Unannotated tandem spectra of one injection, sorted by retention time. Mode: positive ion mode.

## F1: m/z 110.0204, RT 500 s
m/z (Th)|I(rel) (%)
67.055|7
68.058|11
68.943|4
72.938|4
77.040|3
77.999|36
80.058|5
82.074|14
87.005|100
90.948|3
96.010|10

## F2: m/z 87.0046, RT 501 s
m/z (Th)|I(rel) (%)
53.003|9
55.935|3
58.961|3
67.055|3
69.071|100
71.941|3
71.952|3
72.938|53
77.999|9
87.005|22

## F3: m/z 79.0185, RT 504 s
m/z (Th)|I(rel) (%)
51.024|4
53.003|6
53.039|39
55.019|3
56.966|100
57.936|8
58.505|39
61.011|17
62.019|3
63.999|50
65.106|3
67.511|55
72.938|4
74.938|6
76.516|26
76.546|3
77.039|7
79.022|56

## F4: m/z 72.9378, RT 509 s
m/z (Th)|I(rel) (%)
51.252|2
51.435|2
54.944|3
55.055|69
55.935|19
58.042|3
59.522|6
71.030|5
72.938|100

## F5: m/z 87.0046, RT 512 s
m/z (Th)|I(rel) (%)
53.003|12
58.962|3
69.071|100
72.938|65
78.000|11
87.005|23

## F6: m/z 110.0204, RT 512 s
m/z (Th)|I(rel) (%)
67.055|7
68.058|12
68.943|5
72.938|3
77.999|25
81.070|3
82.074|7
87.005|100
92.031|4
96.010|7

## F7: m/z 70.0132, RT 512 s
m/z (Th)|I(rel) (%)
56.966|100
57.936|2
58.505|40
67.511|58

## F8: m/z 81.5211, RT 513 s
m/z (Th)|I(rel) (%)
53.003|5
53.039|26
56.966|62
65.039|4
66.047|4
79.055|100

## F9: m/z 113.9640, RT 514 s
m/z (Th)|I(rel) (%)
72.938|100
90.948|41
113.964|13

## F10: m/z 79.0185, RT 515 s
m/z (Th)|I(rel) (%)
51.024|5
53.003|7
53.039|34
55.019|2
56.966|100
57.936|6
58.505|41
61.011|11
63.999|45
67.511|50
72.938|3
74.938|6
76.516|20
77.039|6
79.022|56

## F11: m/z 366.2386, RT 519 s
m/z (Th)|I(rel) (%)
122.115|5
123.018|5
156.985|6
198.943|6
219.149|8
253.968|6
264.170|10
293.222|33
305.223|10
320.233|100
366.239|84

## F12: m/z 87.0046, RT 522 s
m/z (Th)|I(rel) (%)
53.003|10
58.962|6
59.050|4
69.071|100
72.938|63
78.000|6
87.005|32

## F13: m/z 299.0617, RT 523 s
m/z (Th)|I(rel) (%)
106.880|6
114.065|8
125.844|7
244.930|7
281.051|18
299.061|100

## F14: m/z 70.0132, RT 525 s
m/z (Th)|I(rel) (%)
56.966|100
57.936|2
58.505|42
67.511|70

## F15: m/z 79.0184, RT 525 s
m/z (Th)|I(rel) (%)
51.024|4
53.003|5
53.039|25
56.966|100
57.936|3
58.505|48
60.789|2
61.011|9
63.998|38
67.511|66
68.008|2
70.013|3
74.938|4
76.516|25
77.039|4
79.022|48

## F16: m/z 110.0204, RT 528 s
m/z (Th)|I(rel) (%)
63.889|2
67.055|8
68.058|9
72.938|3
77.999|30
82.074|8
87.005|100
90.948|4
96.010|7

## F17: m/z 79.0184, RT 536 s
m/z (Th)|I(rel) (%)
51.024|3
53.003|4
53.039|26
55.019|3
56.966|100
57.936|3
58.505|45
59.007|2
61.011|10
63.998|39
67.511|62
74.938|4
74.976|2
76.516|22
77.039|4
79.022|44

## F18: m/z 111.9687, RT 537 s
m/z (Th)|I(rel) (%)
52.006|3
52.918|3
67.055|4
70.066|35
70.942|100
84.045|5
84.082|4
87.894|3
88.953|44
89.003|17
98.007|4
111.969|17

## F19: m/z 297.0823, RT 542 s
m/z (Th)|I(rel) (%)
73.048|19
83.929|14
239.897|17
281.051|100
283.030|85

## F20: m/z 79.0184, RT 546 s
m/z (Th)|I(rel) (%)
51.024|4
53.003|6
53.039|35
55.019|3
56.966|100
57.935|7
58.505|45
61.011|11
62.019|3
63.998|43
67.511|60
72.938|3
74.938|6
76.516|20
77.039|4
79.022|45

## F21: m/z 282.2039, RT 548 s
m/z (Th)|I(rel) (%)
62.061|6
175.078|5
202.828|4
203.131|4
282.203|100

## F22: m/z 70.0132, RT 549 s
m/z (Th)|I(rel) (%)
56.966|100
58.505|45
67.511|64

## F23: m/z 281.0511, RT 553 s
m/z (Th)|I(rel) (%)
50.075|7
73.048|20
101.112|8
116.998|9
234.135|10
237.782|8
265.019|20
267.000|28
281.050|100

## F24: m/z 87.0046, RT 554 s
m/z (Th)|I(rel) (%)
53.003|9
55.935|3
56.966|3
65.040|3
65.973|3
69.071|100
71.953|3
72.938|61
78.000|6
87.005|20

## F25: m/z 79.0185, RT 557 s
m/z (Th)|I(rel) (%)
50.060|2
51.024|7
52.138|2
53.003|6
53.039|36
56.966|100
57.936|6
58.505|51
61.012|17
62.019|4
62.982|2
63.999|47
67.511|65
72.938|3
74.938|6
76.516|19
77.039|5
79.022|55

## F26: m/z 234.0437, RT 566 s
m/z (Th)|I(rel) (%)
61.014|5
193.018|33
211.028|100
229.038|31

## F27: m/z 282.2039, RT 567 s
m/z (Th)|I(rel) (%)
95.897|3
109.066|4
182.047|4
282.203|100

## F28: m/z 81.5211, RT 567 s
m/z (Th)|I(rel) (%)
53.003|6
53.039|23
55.055|3
56.966|60
65.039|5
66.047|4
79.018|2
79.055|100

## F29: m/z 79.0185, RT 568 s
m/z (Th)|I(rel) (%)
51.024|4
53.003|6
53.039|34
54.015|3
56.966|100
57.936|7
58.505|45
61.011|12
62.019|3
63.998|42
67.511|60
67.699|2
74.938|7
76.516|23
77.039|6
79.022|54

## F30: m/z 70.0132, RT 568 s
m/z (Th)|I(rel) (%)
56.966|100
57.936|2
58.505|57
67.511|70

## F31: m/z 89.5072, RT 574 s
m/z (Th)|I(rel) (%)
55.935|7
60.958|7
68.953|6
71.930|26
72.045|4
72.082|5
72.938|58
74.998|10
77.019|4
77.999|33
87.005|100

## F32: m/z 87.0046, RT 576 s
m/z (Th)|I(rel) (%)
50.933|3
53.003|9
58.962|4
69.071|100
72.938|60
77.999|5
81.048|3
87.005|19

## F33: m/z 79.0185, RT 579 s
m/z (Th)|I(rel) (%)
51.024|3
53.003|6
53.039|24
56.966|100
57.936|5
58.505|33
61.011|10
62.019|3
63.998|37
67.511|64
74.938|3
76.516|27
77.039|3
79.022|43

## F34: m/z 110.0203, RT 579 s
m/z (Th)|I(rel) (%)
56.992|2
67.055|9
68.058|11
68.943|3
72.946|3
77.999|31
82.074|5
87.005|100
90.948|7
96.010|7

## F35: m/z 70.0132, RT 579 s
m/z (Th)|I(rel) (%)
56.966|100
58.505|48
67.511|66

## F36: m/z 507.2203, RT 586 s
m/z (Th)|I(rel) (%)
86.097|3
96.882|2
137.181|2
218.056|11
273.110|4
329.136|16
330.144|3
344.160|31
345.167|63
345.205|2
477.210|4
507.221|100

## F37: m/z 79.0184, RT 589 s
m/z (Th)|I(rel) (%)
51.024|4
53.003|8
53.039|31
56.966|100
57.936|4
58.505|36
61.011|14
62.019|4
63.998|44
67.511|67
72.938|3
74.938|5
76.516|29
77.039|4
79.022|44

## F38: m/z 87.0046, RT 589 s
m/z (Th)|I(rel) (%)
53.003|10
55.935|3
56.966|3
69.071|100
72.938|43
77.999|5
87.005|17

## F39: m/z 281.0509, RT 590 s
m/z (Th)|I(rel) (%)
56.954|7
73.047|11
175.839|9
249.065|31
265.020|25
266.997|27
281.051|100

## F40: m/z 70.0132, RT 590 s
m/z (Th)|I(rel) (%)
56.966|100
58.505|50
67.511|63

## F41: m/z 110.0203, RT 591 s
m/z (Th)|I(rel) (%)
67.055|6
68.058|6
69.071|3
72.938|4
77.999|23
82.074|4
87.005|100
90.948|4
96.010|10

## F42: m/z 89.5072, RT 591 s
m/z (Th)|I(rel) (%)
55.935|8
60.959|4
68.953|4
71.930|20
72.082|5
72.938|60
74.999|9
75.946|4
77.999|23
87.005|100

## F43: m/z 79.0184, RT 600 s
m/z (Th)|I(rel) (%)
51.024|7
53.003|8
53.039|34
53.585|2
56.966|100
57.936|9
58.505|50
61.011|11
63.998|42
65.698|3
65.875|3
67.511|63
74.938|5
76.516|21
77.039|5
79.022|56

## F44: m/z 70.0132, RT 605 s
m/z (Th)|I(rel) (%)
56.966|100
58.505|51
67.511|70

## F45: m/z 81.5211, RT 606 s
m/z (Th)|I(rel) (%)
53.003|5
53.039|22
54.035|2
55.055|2
56.966|100
65.039|4
66.047|3
79.055|77

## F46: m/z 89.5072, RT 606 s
m/z (Th)|I(rel) (%)
52.958|3
55.935|11
60.958|5
68.953|8
71.930|15
72.081|7
72.938|58
74.998|7
77.999|20
87.005|100

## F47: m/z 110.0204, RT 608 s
m/z (Th)|I(rel) (%)
67.055|3
68.058|5
72.938|3
77.999|34
87.005|100
90.948|6
96.010|9

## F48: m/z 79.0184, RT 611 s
m/z (Th)|I(rel) (%)
51.024|3
53.003|6
53.039|22
56.966|100
57.936|3
58.505|42
61.011|12
62.020|4
63.999|37
67.511|58
72.938|2
74.939|2
76.516|22
77.039|3
79.022|45

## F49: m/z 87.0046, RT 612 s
m/z (Th)|I(rel) (%)
53.003|7
55.935|6
69.071|100
71.941|4
72.938|47
72.966|3
73.948|4
77.999|5
87.005|17

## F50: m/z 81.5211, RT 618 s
m/z (Th)|I(rel) (%)
53.003|6
53.039|23
54.035|3
56.966|100
65.039|4
66.047|2
79.018|3
79.055|94

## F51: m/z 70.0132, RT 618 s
m/z (Th)|I(rel) (%)
56.966|100
58.505|40
67.511|57

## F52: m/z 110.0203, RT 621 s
m/z (Th)|I(rel) (%)
67.055|5
68.058|5
72.938|2
77.999|29
82.074|5
87.005|100
90.948|5
96.009|8

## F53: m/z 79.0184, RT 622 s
m/z (Th)|I(rel) (%)
51.024|6
53.003|6
53.039|33
56.966|100
57.936|6
58.505|47
59.721|2
61.011|15
62.019|3
63.999|41
67.511|61
70.013|3
72.938|4
74.938|4
76.516|19
77.039|6
79.022|53

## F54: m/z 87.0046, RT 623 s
m/z (Th)|I(rel) (%)
53.003|8
56.052|3
58.961|4
69.071|100
72.938|52
87.005|17

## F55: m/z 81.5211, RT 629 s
m/z (Th)|I(rel) (%)
53.003|4
53.039|20
55.055|2
56.966|100
65.039|5
66.047|3
68.012|3
79.055|90

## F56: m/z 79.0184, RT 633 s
m/z (Th)|I(rel) (%)
51.024|6
53.003|5
53.039|29
56.966|100
57.936|4
58.505|41
61.011|9
62.019|3
63.999|34
67.511|70
72.938|3
74.938|3
76.516|22
77.039|5
79.022|42

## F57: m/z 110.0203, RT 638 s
m/z (Th)|I(rel) (%)
67.055|7
68.058|8
68.953|3
72.938|6
77.999|23
82.074|4
87.005|100
90.948|4
96.010|6

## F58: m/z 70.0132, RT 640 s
m/z (Th)|I(rel) (%)
56.966|100
58.505|50
67.511|74

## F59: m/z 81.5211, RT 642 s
m/z (Th)|I(rel) (%)
53.003|6
53.039|24
56.966|100
65.039|4
66.047|4
79.018|4
79.055|93

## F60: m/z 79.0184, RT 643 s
m/z (Th)|I(rel) (%)
51.024|2
53.003|7
53.039|17
56.966|100
57.936|2
58.505|46
61.011|10
62.019|2
63.998|29
67.511|74
76.516|20
77.039|3
79.022|36

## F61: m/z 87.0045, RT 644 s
m/z (Th)|I(rel) (%)
53.003|8
55.935|4
67.055|6
69.071|100
72.938|47
77.999|7
87.005|29

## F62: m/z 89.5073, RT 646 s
m/z (Th)|I(rel) (%)
55.935|12
60.958|5
65.965|3
71.930|15
72.082|5
72.938|66
74.998|11
75.945|4
77.999|30
85.094|3
87.005|100

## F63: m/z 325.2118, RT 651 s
m/z (Th)|I(rel) (%)
76.108|2
191.118|36
209.130|3
219.113|55
237.124|15
251.139|83
293.186|100
297.033|5
325.212|23

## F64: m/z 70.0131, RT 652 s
m/z (Th)|I(rel) (%)
56.966|100
58.505|51
67.511|62

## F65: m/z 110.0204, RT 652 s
m/z (Th)|I(rel) (%)
67.055|3
68.058|4
72.938|3
77.999|17
82.074|2
87.005|100
90.948|3
96.010|13

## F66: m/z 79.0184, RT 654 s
m/z (Th)|I(rel) (%)
51.024|2
53.003|7
53.039|25
56.966|100
57.936|6
58.505|51
59.609|2
60.543|2
61.011|12
63.998|43
67.511|67
68.571|2
74.938|4
76.516|21
77.039|5
79.022|45

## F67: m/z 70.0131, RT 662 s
m/z (Th)|I(rel) (%)
56.966|100
58.505|43
67.511|65

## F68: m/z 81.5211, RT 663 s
m/z (Th)|I(rel) (%)
53.003|4
53.039|18
56.966|100
65.039|3
66.047|3
79.018|3
79.055|65

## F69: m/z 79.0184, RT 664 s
m/z (Th)|I(rel) (%)
51.024|4
53.003|7
53.039|29
55.019|3
56.966|100
57.936|5
58.505|46
61.011|10
63.101|3
63.998|38
65.633|3
67.511|78
72.376|3
74.044|3
74.939|4
76.516|34
77.039|4
79.022|49

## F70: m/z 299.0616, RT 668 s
m/z (Th)|I(rel) (%)
51.963|6
79.114|6
83.040|8
182.191|7
281.051|23
299.062|100

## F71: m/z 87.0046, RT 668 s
m/z (Th)|I(rel) (%)
53.003|9
54.907|3
68.988|3
69.071|100
72.938|40
85.008|4
87.005|15

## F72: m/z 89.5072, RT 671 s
m/z (Th)|I(rel) (%)
52.069|3
55.935|12
60.959|5
68.953|8
71.930|18
72.081|3
72.938|61
74.998|9
75.945|4
77.999|27
87.005|100

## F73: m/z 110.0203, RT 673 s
m/z (Th)|I(rel) (%)
67.055|3
68.058|5
72.938|5
77.999|26
82.066|2
87.005|100
90.948|4
96.010|9

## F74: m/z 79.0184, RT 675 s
m/z (Th)|I(rel) (%)
51.024|4
53.003|4
53.039|20
56.966|100
58.505|36
61.011|8
62.019|3
63.998|31
67.511|58
74.938|2
76.516|25
79.022|39

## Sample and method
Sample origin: Caenorhabditis elegans
Mass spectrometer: Q Exactive HF
Material: worm body (endo-metabolome)
Method: MS2 acquisition: top5
Genotype: glo-1 null mutant
Title: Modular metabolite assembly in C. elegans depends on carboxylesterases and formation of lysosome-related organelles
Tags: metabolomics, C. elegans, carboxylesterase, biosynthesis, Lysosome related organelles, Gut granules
